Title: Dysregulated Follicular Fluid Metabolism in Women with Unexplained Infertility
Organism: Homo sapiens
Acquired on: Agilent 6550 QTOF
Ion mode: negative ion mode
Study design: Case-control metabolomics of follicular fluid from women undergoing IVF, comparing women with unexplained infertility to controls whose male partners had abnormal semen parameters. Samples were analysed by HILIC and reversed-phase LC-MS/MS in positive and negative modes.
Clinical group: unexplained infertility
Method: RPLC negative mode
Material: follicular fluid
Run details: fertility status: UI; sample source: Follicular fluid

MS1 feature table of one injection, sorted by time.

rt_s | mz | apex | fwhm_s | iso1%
1066 | 232.931 | 1.0e3 | 23 | -
1066 | 260.786 | 4.2e2 | 34 | -
1066 | 190.935 | 3.7e2 | 22 | -
1066 | 408.897 | 3.2e2 | 10 | -
1068 | 220.985 | 5.1e2 | 38 | -
1068 | 144.990 | 4.1e2 | 12 | -
1068 | 302.991 | 3.5e2 | 8 | -
1069 | 238.978 | 6.7e2 | 17 | -
1069 | 235.932 | 5.9e2 | 18 | -
1069 | 204.988 | 4.9e2 | 17 | -
1069 | 218.981 | 3.2e2 | 5 | -
1070 | 226.866 | 6.6e2 | 6 | -
1070 | 236.928 | 5.9e2 | 9 | -
1070 | 127.868 | 5.2e2 | 26 | -
1070 | 202.824 | 2.7e2 | 9 | -
1071 | 292.901 | 3.6e2 | 9 | -
1072 | 214.920 | 4.0e2 | 6 | -
1072 | 279.230 | 3.8e2 | 10 | -
1073 | 222.841 | 5.2e2 | 20 | -
1073 | 112.986 | 3.8e2 | 7 | -
1074 | 188.981 | 8.5e2 | 24 | -
1074 | 220.844 | 7.6e2 | 68 | -
1076 | 217.849 | 5.8e2 | 16 | -
1076 | 348.885 | 5.8e2 | 28 | -
1076 | 250.893 | 5.2e2 | 6 | -
1076 | 140.953 | 2.5e2 | 5 | -
1077 | 194.880 | 4.5e2 | 16 | -
1077 | 266.796 | 3.9e2 | 8 | -
1078 | 154.953 | 8.3e2 | 9 | -
1078 | 281.246 | 3.8e2 | 10 | -
1080 | 170.882 | 1.7e3 | 43 | -
1081 | 186.871 | 4.8e2 | 20 | -
1082 | 334.997 | 3.1e2 | 14 | -
1083 | 268.799 | 4.9e2 | 15 | -
1083 | 179.838 | 4.2e2 | 9 | -
1084 | 125.872 | 5.6e2 | 100 | -
1084 | 142.991 | 5.4e2 | 27 | -
1084 | 238.889 | 4.0e2 | 9 | -
1084 | 193.930 | 3.9e2 | 9 | -
1085 | 154.991 | 5.2e2 | 79 | -
1085 | 230.838 | 4.5e2 | 18 | -
1085 | 206.859 | 4.1e2 | 11 | -
1086 | 180.984 | 6.7e2 | 10 | -
1086 | 172.879 | 6.4e2 | 44 | -
1086 | 187.871 | 2.8e2 | 9 | -
1087 | 316.875 | 3.3e2 | 16 | -
1088 | 176.900 | 8.7e2 | 14 | -
1088 | 209.832 | 3.9e2 | 13 | -
1088 | 235.932 | 3.7e2 | 10 | -
1088 | 230.955 | 3.3e2 | 15 | -
1089 | 266.796 | 5.4e2 | 12 | -
1089 | 268.796 | 4.7e2 | 14 | -
1089 | 171.018 | 4.4e2 | 5 | -
1089 | 126.902 | 4.3e2 | 12 | -
1090 | 192.884 | 9.2e2 | 39 | -
1090 | 236.909 | 7.3e2 | 16 | -
1090 | 185.874 | 3.9e2 | 34 | -
1093 | 217.848 | 5.8e2 | 17 | -
1093 | 204.824 | 3.8e2 | 39 | -
1094 | 408.896 | 4.5e2 | 22 | -
1095 | 230.986 | 5.3e2 | 21 | -
1095 | 202.824 | 4.1e2 | 8 | -
1096 | 138.918 | 5.5e2 | 11 | -
1096 | 261.812 | 4.1e2 | 35 | -
1097 | 218.930 | 7.3e2 | 78 | -
1097 | 244.985 | 3.0e2 | 9 | -
1098 | 115.919 | 4.6e2 | 19 | -
1099 | 228.852 | 4.9e2 | 8 | -
1099 | 224.995 | 3.6e2 | 10 | -
1099 | 288.977 | 2.8e2 | 11 | -
1102 | 138.920 | 8.0e2 | 41 | -
1102 | 216.918 | 6.7e2 | 25 | -
1102 | 236.928 | 4.3e2 | 7 | -
1104 | 266.792 | 3.1e2 | 7 | -
1105 | 214.924 | 5.3e2 | 6 | -
1105 | 222.840 | 4.4e2 | 24 | -
1105 | 260.760 | 3.0e2 | 8 | -
1106 | 172.956 | 6.5e2 | 27 | -
1107 | 136.890 | 8.9e2 | 84 | -
1107 | 250.898 | 3.9e2 | 8 | -
1109 | 184.875 | 9.8e2 | 12 | -
1109 | 176.913 | 9.5e2 | 33 | -
1109 | 272.905 | 7.4e2 | 14 | -
1109 | 164.926 | 6.2e2 | 33 | -
1109 | 230.989 | 5.3e2 | 14 | -
1109 | 141.869 | 5.2e2 | 13 | -
1110 | 140.916 | 7.0e2 | 54 | -
1111 | 232.925 | 9.1e2 | 15 | -
1111 | 254.768 | 6.4e2 | 20 | -
1111 | 228.860 | 4.4e2 | 11 | -
1111 | 186.872 | 4.3e2 | 21 | -
1111 | 181.837 | 2.7e2 | 12 | -
1112 | 118.029 | 5.9e2 | 32 | -
1112 | 180.984 | 5.2e2 | 7 | -
1113 | 132.867 | 1.6e3 | 31 | -
1113 | 281.244 | 3.1e2 | 13 | -
1115 | 216.921 | 5.5e2 | 11 | -
1115 | 220.983 | 4.6e2 | 17 | -
1116 | 212.893 | 7.4e2 | 97 | -
1116 | 264.778 | 5.3e2 | 24 | -
1116 | 126.903 | 4.2e2 | 16 | -
1116 | 186.997 | 3.1e2 | 20 | -
1117 | 222.842 | 5.7e2 | 33 | -
1117 | 253.824 | 5.1e2 | 35 | -
1117 | 204.985 | 4.8e2 | 9 | -
1117 | 270.860 | 4.7e2 | 8 | -
1117 | 218.989 | 4.5e2 | 12 | -
1118 | 256.821 | 6.3e2 | 135 | -
1118 | 216.918 | 6.1e2 | 19 | -
1118 | 310.913 | 4.3e2 | 18 | -
1118 | 377.083 | 3.5e2 | 18 | -
1119 | 112.904 | 7.1e2 | 54 | -
1119 | 264.782 | 5.5e2 | 13 | -
1119 | 162.999 | 5.0e2 | 9 | -
1119 | 222.922 | 3.7e2 | 11 | -
1119 | 252.897 | 3.2e2 | 8 | -
1123 | 136.913 | 3.1e2 | 11 | -
1123 | 145.884 | 3.0e2 | 11 | -
1123 | 121.027 | 3.0e2 | 13 | -
1124 | 129.891 | 7.8e2 | 29 | -
1124 | 170.987 | 4.3e2 | 16 | -
1124 | 218.984 | 3.9e2 | 22 | -
1124 | 133.886 | 3.5e2 | 21 | -
1125 | 171.020 | 4.3e2 | 10 | -
1127 | 180.972 | 4.7e2 | 20 | -
1128 | 332.916 | 6.5e2 | 59 | -
1129 | 114.954 | 4.2e2 | 12 | -
1130 | 220.985 | 3.4e2 | 6 | -
1131 | 261.812 | 4.3e2 | 21 | -
1131 | 206.821 | 3.2e2 | 14 | -
1133 | 253.825 | 5.5e2 | 16 | -
1133 | 190.891 | 3.6e2 | 7 | -
1134 | 170.987 | 5.2e2 | 23 | -
1134 | 171.018 | 4.6e2 | 32 | -
1135 | 220.844 | 7.7e2 | 49 | -
1135 | 144.943 | 5.4e2 | 23 | -
1135 | 202.959 | 4.9e2 | 65 | -
1135 | 185.874 | 4.0e2 | 9 | -
1135 | 209.832 | 3.6e2 | 8 | -
1135 | 268.984 | 3.5e2 | 13 | -
1136 | 170.833 | 1.4e3 | 90 | -
1136 | 186.871 | 3.7e2 | 8 | -
1136 | 250.896 | 2.9e2 | 7 | -
1138 | 258.818 | 6.6e2 | 35 | -
1138 | 214.924 | 4.6e2 | 9 | -
1138 | 194.881 | 3.8e2 | 6 | -
1138 | 302.988 | 2.9e2 | 12 | -
1139 | 176.916 | 9.8e2 | 31 | -
1139 | 268.795 | 6.7e2 | 18 | -
1139 | 190.888 | 6.2e2 | 22 | -
1139 | 311.881 | 4.8e2 | 78 | -
1139 | 176.961 | 2.9e2 | 9 | -
1140 | 272.904 | 8.6e2 | 61 | -
1140 | 218.927 | 5.9e2 | 13 | -
1141 | 208.902 | 8.1e2 | 43 | -
1141 | 204.988 | 6.6e2 | 59 | -
1141 | 222.842 | 5.1e2 | 44 | -
1141 | 202.801 | 4.1e2 | 33 | -
1142 | 140.917 | 6.2e2 | 126 | -
1142 | 180.989 | 6.1e2 | 12 | -
1142 | 280.983 | 5.4e2 | 54 | -
1142 | 114.953 | 4.8e2 | 20 | -
1143 | 179.840 | 6.4e2 | 72 | -
1143 | 164.925 | 6.0e2 | 52 | -
1143 | 162.999 | 5.0e2 | 8 | -
1144 | 262.782 | 8.8e2 | 102 | -
1144 | 270.793 | 3.0e2 | 11 | -
1145 | 258.762 | 6.1e2 | 61 | -
1145 | 152.976 | 5.2e2 | 47 | -
1145 | 230.904 | 3.0e2 | 7 | -
1146 | 168.834 | 1.0e3 | 75 | -
1146 | 202.827 | 4.6e2 | 15 | -
1146 | 200.919 | 3.7e2 | 17 | -
1147 | 173.841 | 6.9e2 | 47 | -
1147 | 264.778 | 5.6e2 | 23 | -
1147 | 182.953 | 5.4e2 | 36 | -
1149 | 192.885 | 9.1e2 | 12 | -
1149 | 136.913 | 4.1e2 | 20 | -
1150 | 194.883 | 4.2e2 | 10 | -
1150 | 408.897 | 3.5e2 | 16 | -
1151 | 136.862 | 6.4e2 | 36 | -
1152 | 205.835 | 5.2e2 | 11 | -
1153 | 253.824 | 4.3e2 | 29 | -
1153 | 122.893 | 4.0e2 | 14 | -
1153 | 214.998 | 3.8e2 | 9 | -
1153 | 252.991 | 3.1e2 | 8 | -
1154 | 186.872 | 3.8e2 | 11 | -
1157 | 297.821 | 3.1e2 | 13 | -
1158 | 210.929 | 7.1e2 | 27 | -
1158 | 266.795 | 5.2e2 | 24 | -
1158 | 236.924 | 3.6e2 | 14 | -
1158 | 250.898 | 3.5e2 | 9 | -
1158 | 185.874 | 3.0e2 | 11 | -
1159 | 204.824 | 6.6e2 | 75 | -
1159 | 180.982 | 4.9e2 | 11 | -
1159 | 168.948 | 4.8e2 | 7 | -
1159 | 169.011 | 3.7e2 | 11 | -
1161 | 254.937 | 1.5e3 | 135 | -
1161 | 132.868 | 1.4e3 | 25 | -
1161 | 228.857 | 4.9e2 | 14 | -
1161 | 220.983 | 4.4e2 | 26 | -
1161 | 260.783 | 3.8e2 | 15 | -
1162 | 331.920 | 7.7e2 | 14 | -
1162 | 216.988 | 5.4e2 | 22 | -
1162 | 310.912 | 4.1e2 | 34 | -
1162 | 157.906 | 3.9e2 | 21 | -
1163 | 154.958 | 8.9e2 | 13 | -
1164 | 268.912 | 5.0e2 | 26 | -
1166 | 154.946 | 1.1e3 | 5 | -
1166 | 116.949 | 5.0e2 | 28 | -
1167 | 184.949 | 6.8e2 | 29 | -
1167 | 126.902 | 5.5e2 | 65 | -
1167 | 163.000 | 4.9e2 | 30 | -
1167 | 214.925 | 3.7e2 | 23 | -
1167 | 246.995 | 3.1e2 | 7 | -
1168 | 121.029 | 3.3e2 | 6 | -
1168 | 261.813 | 3.3e2 | 15 | -
1169 | 232.923 | 1.1e3 | 15 | -
1169 | 176.914 | 8.1e2 | 10 | -
1169 | 180.974 | 4.0e2 | 10 | -
1173 | 125.872 | 4.8e2 | 51 | -
1173 | 181.838 | 4.4e2 | 14 | -
1173 | 114.953 | 3.9e2 | 48 | -
1173 | 230.857 | 3.4e2 | 11 | -
1174 | 260.787 | 5.8e2 | 5 | -
1174 | 242.986 | 5.8e2 | 70 | -
1174 | 192.882 | 5.4e2 | 19 | -
1174 | 177.841 | 4.6e2 | 8 | -
1175 | 280.939 | 2.9e2 | 9 | -
1176 | 258.820 | 5.3e2 | 22 | -
1176 | 209.832 | 4.0e2 | 20 | -
1177 | 184.875 | 1.1e3 | 68 | -
1177 | 205.838 | 8.2e2 | 46 | -
1177 | 180.987 | 6.9e2 | 8 | -
1177 | 228.861 | 4.4e2 | 11 | -
1178 | 138.921 | 6.2e2 | 4 | -
1179 | 176.916 | 6.2e2 | 7 | -
1180 | 292.900 | 3.1e2 | 9 | -
1180 | 270.796 | 3.0e2 | 8 | -
1181 | 408.898 | 3.8e2 | 26 | -
1183 | 192.887 | 7.4e2 | 11 | -
1183 | 310.879 | 7.3e2 | 131 | -
1183 | 348.886 | 6.8e2 | 183 | -
1183 | 316.875 | 4.8e2 | 86 | -
1183 | 256.823 | 4.8e2 | 12 | -
1183 | 220.985 | 3.9e2 | 12 | -
1184 | 230.986 | 6.4e2 | 52 | -
1184 | 264.780 | 4.9e2 | 49 | -
1184 | 179.842 | 3.9e2 | 13 | -
1184 | 196.985 | 2.7e2 | 11 | -
1185 | 160.914 | 8.3e2 | 33 | -
1186 | 192.988 | 6.0e2 | 20 | -
1186 | 332.913 | 5.7e2 | 16 | -
1187 | 170.883 | 4.3e2 | 17 | -
1187 | 268.798 | 4.2e2 | 8 | -
1188 | 157.905 | 4.2e2 | 19 | -
1189 | 268.911 | 5.0e2 | 15 | -
1189 | 194.881 | 3.5e2 | 11 | -
1190 | 152.977 | 4.7e2 | 17 | -
1190 | 270.982 | 3.5e2 | 11 | -
1190 | 136.913 | 3.2e2 | 13 | -
1191 | 331.917 | 8.2e2 | 79 | -
1191 | 180.985 | 5.5e2 | 21 | -
1192 | 258.816 | 4.5e2 | 20 | -
1194 | 332.917 | 7.6e2 | 22 | -
1194 | 224.996 | 3.6e2 | 13 | -
1195 | 154.950 | 9.1e2 | 8 | -
1195 | 170.846 | 6.9e2 | 10 | -
1195 | 136.861 | 5.7e2 | 19 | -
1196 | 216.988 | 4.8e2 | 45 | -
1196 | 216.921 | 3.9e2 | 11 | -
1196 | 250.900 | 3.1e2 | 10 | -
1197 | 210.999 | 2.7e2 | 15 | -
1198 | 220.925 | 8.2e2 | 79 | -
1198 | 217.848 | 7.8e2 | 100 | -
1199 | 190.890 | 5.1e2 | 4 | -
1200 | 116.994 | 7.2e2 | 38 | -
1200 | 258.763 | 3.7e2 | 19 | -
1200 | 240.992 | 3.4e2 | 12 | -
1201 | 253.825 | 4.1e2 | 31 | -
1202 | 261.811 | 6.2e2 | 32 | -
1202 | 198.951 | 5.5e2 | 9 | -
1202 | 116.950 | 3.7e2 | 20 | -
1203 | 177.843 | 6.3e2 | 13 | -
1203 | 220.985 | 4.2e2 | 12 | -
1203 | 126.902 | 3.5e2 | 9 | -
1203 | 168.989 | 3.1e2 | 9 | -
1205 | 138.920 | 9.8e2 | 27 | -
1205 | 210.897 | 8.2e2 | 19 | -
1205 | 180.989 | 6.4e2 | 9 | -
1205 | 268.911 | 4.4e2 | 10 | -
1205 | 141.868 | 4.3e2 | 12 | -
1206 | 170.944 | 4.8e2 | 55 | -
1206 | 254.986 | 4.4e2 | 43 | -
1207 | 176.916 | 5.7e2 | 42 | -
1207 | 204.825 | 3.2e2 | 6 | -
1208 | 208.929 | 8.8e2 | 5 | -
1208 | 154.945 | 7.7e2 | 8 | -
1208 | 313.878 | 5.7e2 | 197 | -
1208 | 266.800 | 3.9e2 | 10 | -
1209 | 256.767 | 5.9e2 | 47 | -
1209 | 164.926 | 4.0e2 | 27 | -
1209 | 230.903 | 3.5e2 | 12 | -
1210 | 170.834 | 1.3e3 | 34 | -
1210 | 154.989 | 4.1e2 | 5 | -
1211 | 311.881 | 6.1e2 | 51 | -
1211 | 115.919 | 5.1e2 | 75 | -
1212 | 184.949 | 5.9e2 | 48 | -
1213 | 162.017 | 5.2e2 | 22 | -
1214 | 264.989 | 5.8e2 | 51 | -
1214 | 310.913 | 3.6e2 | 9 | -
1216 | 180.984 | 6.0e2 | 11 | -
1216 | 218.987 | 4.7e2 | 7 | -
1216 | 268.912 | 4.6e2 | 9 | -
1216 | 218.926 | 4.6e2 | 10 | -
1220 | 152.978 | 4.5e2 | 14 | -
1221 | 212.893 | 4.6e2 | 34 | -
1221 | 260.816 | 2.8e2 | 15 | -
1222 | 192.884 | 7.2e2 | 19 | -
1222 | 407.900 | 4.0e2 | 70 | -
1223 | 408.898 | 5.4e2 | 53 | -
1223 | 308.996 | 3.5e2 | 9 | -
1224 | 216.920 | 3.8e2 | 20 | -
1224 | 171.018 | 2.5e2 | 6 | -
1225 | 152.881 | 8.3e2 | 145 | -
1226 | 268.798 | 4.5e2 | 38 | -
1226 | 258.763 | 3.6e2 | 9 | -
1228 | 331.919 | 7.4e2 | 53 | -
1228 | 205.837 | 7.3e2 | 62 | -
1228 | 136.862 | 4.0e2 | 14 | -
1228 | 208.982 | 3.7e2 | 12 | -
1228 | 262.993 | 3.1e2 | 8 | -
1229 | 176.835 | 1.3e3 | 121 | -
1229 | 280.982 | 4.9e2 | 5 | -
1229 | 246.998 | 3.5e2 | 20 | -
1230 | 232.923 | 1.0e3 | 66 | -
1230 | 210.897 | 7.6e2 | 16 | -
1230 | 253.825 | 4.0e2 | 32 | -
1230 | 258.919 | 4.0e2 | 49 | -
1230 | 178.993 | 3.3e2 | 21 | -
1231 | 210.930 | 1.0e3 | 13 | -
1231 | 118.028 | 5.6e2 | 75 | -
1231 | 186.872 | 5.4e2 | 71 | -
1231 | 260.786 | 4.4e2 | 12 | -
1231 | 125.872 | 4.0e2 | 29 | -
1231 | 306.999 | 2.9e2 | 10 | -
1232 | 192.888 | 5.0e2 | 6 | -
1233 | 170.985 | 3.5e2 | 13 | -
1234 | 258.818 | 5.8e2 | 42 | -
1235 | 162.017 | 8.2e2 | 8 | -
1235 | 154.991 | 4.5e2 | 15 | -
1235 | 256.762 | 4.3e2 | 22 | -
1236 | 254.936 | 1.0e3 | 85 | -
1236 | 180.986 | 7.8e2 | 35 | -
1236 | 122.893 | 6.4e2 | 87 | -
1236 | 334.996 | 2.8e2 | 9 | -
1237 | 175.838 | 5.4e2 | 52 | -
1239 | 158.947 | 5.5e2 | 11 | -
1239 | 310.910 | 4.0e2 | 16 | -
1240 | 280.982 | 4.9e2 | 12 | -
1240 | 164.925 | 4.4e2 | 28 | -
1240 | 136.862 | 4.4e2 | 8 | -
1240 | 114.954 | 2.4e2 | 10 | -
1241 | 112.905 | 4.3e2 | 17 | -
1241 | 228.986 | 4.3e2 | 12 | -
1242 | 222.841 | 5.0e2 | 65 | -
1243 | 158.950 | 6.7e2 | 15 | -
1243 | 192.883 | 5.6e2 | 11 | -
1243 | 182.987 | 4.0e2 | 7 | -
1244 | 232.921 | 1.1e3 | 7 | -
1244 | 154.951 | 6.6e2 | 7 | -
1245 | 177.840 | 4.2e2 | 16 | -
1245 | 204.823 | 4.1e2 | 42 | -
1246 | 407.900 | 5.5e2 | 44 | -
1246 | 126.902 | 3.7e2 | 58 | -
1247 | 268.912 | 3.4e2 | 15 | -
1248 | 190.889 | 5.1e2 | 33 | -
1248 | 268.986 | 3.7e2 | 18 | -
1250 | 176.916 | 5.8e2 | 25 | -
1250 | 186.872 | 3.5e2 | 8 | -
1251 | 198.953 | 6.9e2 | 132 | -
1251 | 194.989 | 3.1e2 | 18 | -
1252 | 256.765 | 3.6e2 | 11 | -
1253 | 180.858 | 4.1e2 | 19 | -
1253 | 254.769 | 3.4e2 | 15 | -
1253 | 266.793 | 2.9e2 | 7 | -
1254 | 210.896 | 8.4e2 | 9 | -
1255 | 212.893 | 3.9e2 | 15 | -
1256 | 268.798 | 4.9e2 | 27 | -
1256 | 146.987 | 3.3e2 | 15 | -
1257 | 140.915 | 7.2e2 | 12 | -
1258 | 234.928 | 1.2e3 | 9 | -
1258 | 184.949 | 4.1e2 | 25 | -
1259 | 173.841 | 7.1e2 | 103 | -
1259 | 258.920 | 4.6e2 | 27 | -
1259 | 310.913 | 3.8e2 | 27 | -
1261 | 160.915 | 5.7e2 | 8 | -
1261 | 262.783 | 5.5e2 | 23 | -
1262 | 284.994 | 2.7e2 | 9 | -
1263 | 150.883 | 7.5e2 | 15 | -
